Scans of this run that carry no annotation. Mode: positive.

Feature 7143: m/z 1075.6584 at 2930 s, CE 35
mass/charge:
694.940,785.060,1057.191
I(rel):
39,100,31

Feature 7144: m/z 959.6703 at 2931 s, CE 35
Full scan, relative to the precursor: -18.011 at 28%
mass/charge:
553.224,708.433,833.971,905.897,937.048,942.956
I(rel):
29,10,26,20,100,13

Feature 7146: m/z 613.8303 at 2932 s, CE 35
mass/charge:
227.130,424.866,473.287,533.348,534.376,542.715,567.605,568.448,569.477,577.915,586.055,593.560,595.129,595.947,597.234,609.905
I(rel):
20,49,49,64,41,79,28,28,72,88,60,15,100,58,38,55

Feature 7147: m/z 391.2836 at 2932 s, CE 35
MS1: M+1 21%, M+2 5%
mass/charge:
149.006,150.841,153.116,175.163,179.164,209.111,275.049,279.810,303.830,333.319,346.017,347.923,357.349,374.907
I(rel):
100,11,13,12,8,6,14,82,12,6,9,9,20,20

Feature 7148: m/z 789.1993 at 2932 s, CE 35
mass/charge:
307.342,669.933,696.850,697.714,771.340
I(rel):
34,36,32,66,100

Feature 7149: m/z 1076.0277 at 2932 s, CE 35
mass/charge:
731.253,923.726,949.695,965.581,967.050,995.589,1006.435,1009.729,1035.454,1054.631,1055.558,1067.313
I(rel):
69,29,73,100,21,44,68,19,15,58,17,10

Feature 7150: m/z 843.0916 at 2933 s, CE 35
mass/charge:
429.855,520.149,682.545,690.711,717.905,769.562,818.282,825.817,829.368
I(rel):
13,61,15,19,33,35,100,48,59

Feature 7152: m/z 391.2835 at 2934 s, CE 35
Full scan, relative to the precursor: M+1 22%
mass/charge:
148.969,150.068,165.210,167.937,188.867,195.028,213.000,214.785,216.939,223.173,240.027,261.182,261.904,279.133,280.109,286.125,288.261,290.947,318.377,329.290,336.189,343.004,347.076,357.222,361.078,373.910,374.894
I(rel):
100,62,4,25,7,5,4,9,4,17,4,12,57,26,39,5,11,8,7,7,9,12,10,52,4,44,61

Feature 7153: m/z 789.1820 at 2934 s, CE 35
mass/charge:
452.659,555.128,597.918,687.129,742.873,770.546,771.220
I(rel):
62,26,26,28,65,34,100

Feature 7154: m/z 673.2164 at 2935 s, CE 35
mass/charge:
327.184,345.322,370.879,459.159,483.148,539.259,575.427,583.351,599.540,614.020,629.339,636.475,637.484,646.545,655.209,665.897
I(rel):
55,13,10,12,10,24,24,60,100,29,35,10,17,24,15,51

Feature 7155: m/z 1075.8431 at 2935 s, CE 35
mass/charge:
534.775,690.388,871.893,966.353,971.019,1001.095,1054.954,1057.983,1063.351,1070.729,1071.536
I(rel):
7,7,17,100,22,53,90,7,35,9,17

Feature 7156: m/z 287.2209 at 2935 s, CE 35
mass/charge:
108.876,133.130,136.922,169.093,177.136,189.052,193.104,199.093,201.038,208.822,214.237,223.035,225.269,227.165,235.252,241.122,242.080,243.213,245.988,247.144,251.272,269.242,277.976
I(rel):
6,5,9,6,8,5,4,11,4,5,5,3,13,6,8,6,4,5,23,7,5,100,4

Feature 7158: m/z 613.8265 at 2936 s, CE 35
mass/charge:
309.327,354.196,400.432,454.538,455.380,459.842,472.090,527.279,529.979,548.888,554.767,555.866,572.078,583.356,597.044
I(rel):
14,27,26,13,53,16,100,24,17,22,15,88,13,9,40

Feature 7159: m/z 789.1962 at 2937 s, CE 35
mass/charge:
708.241,785.827
I(rel):
100,35

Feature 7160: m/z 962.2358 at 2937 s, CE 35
mass/charge:
929.584,943.704,953.341
I(rel):
100,29,40

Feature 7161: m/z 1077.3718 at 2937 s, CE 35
mass/charge:
555.603,1034.948,1059.136
I(rel):
100,83,68

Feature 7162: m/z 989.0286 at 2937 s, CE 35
mass/charge:
626.222,927.305,937.244,970.689
I(rel):
82,100,64,45

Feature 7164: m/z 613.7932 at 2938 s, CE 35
mass/charge:
299.289,301.123,354.306,357.110,410.300,436.905,455.074,473.693,480.279,486.334,489.144,490.268,548.950,551.406,552.277,555.302,569.174,576.672,577.368,595.236,596.768,602.255,605.117
I(rel):
15,14,33,45,9,59,29,16,15,37,21,32,47,44,10,27,56,27,20,66,33,100,16

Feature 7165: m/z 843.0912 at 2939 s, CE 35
mass/charge:
683.547,713.215,795.881,798.505,821.070
I(rel):
83,50,25,31,100

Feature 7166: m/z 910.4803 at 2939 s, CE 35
mass/charge:
423.734,672.412,751.096,809.134,825.466,858.575,865.364,891.583,892.443,910.485
I(rel):
100,48,63,35,23,82,55,94,42,27

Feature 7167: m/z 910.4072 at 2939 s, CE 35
mass/charge:
594.116,828.445,847.683,868.542
I(rel):
17,11,10,100

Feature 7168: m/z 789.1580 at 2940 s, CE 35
mass/charge:
462.342,494.891,503.321,529.607,606.316,643.321,749.563,752.996,753.845,765.502,771.280
I(rel):
8,12,22,27,11,100,34,6,15,87,29

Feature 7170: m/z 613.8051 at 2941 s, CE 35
mass/charge:
315.070,575.085,585.241
I(rel):
100,48,83

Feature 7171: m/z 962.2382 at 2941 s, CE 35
mass/charge:
908.088,920.724
I(rel):
93,100

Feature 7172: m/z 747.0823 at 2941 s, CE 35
mass/charge:
443.135,689.132,700.754,703.415,708.781,728.363
I(rel):
100,47,86,38,80,27

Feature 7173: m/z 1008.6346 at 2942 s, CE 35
mass/charge:
434.131,884.798,937.359,942.696
I(rel):
40,16,100,37

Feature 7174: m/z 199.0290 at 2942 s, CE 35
mass/charge:
81.078,93.096,96.954,99.894,107.033,112.106,125.069,135.034,157.925,180.918
I(rel):
6,3,17,11,4,5,7,12,100,30

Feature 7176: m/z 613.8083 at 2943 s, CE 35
mass/charge:
334.273,349.163,355.092,357.366,360.340,436.025,437.486,473.509,483.028,535.333,555.126,566.443,571.732,574.994,577.482,595.173,596.310
I(rel):
11,21,3,4,11,9,13,18,13,7,9,7,12,4,21,100,8

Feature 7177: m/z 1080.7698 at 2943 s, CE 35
mass/charge:
943.450,1046.290
I(rel):
77,100

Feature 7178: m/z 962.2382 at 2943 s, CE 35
mass/charge:
553.849,556.643,690.767,697.108,925.537
I(rel):
23,63,79,100,79

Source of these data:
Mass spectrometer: LTQ-FT (Thermo Fisher Scientific)
This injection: a blank or control run
Project: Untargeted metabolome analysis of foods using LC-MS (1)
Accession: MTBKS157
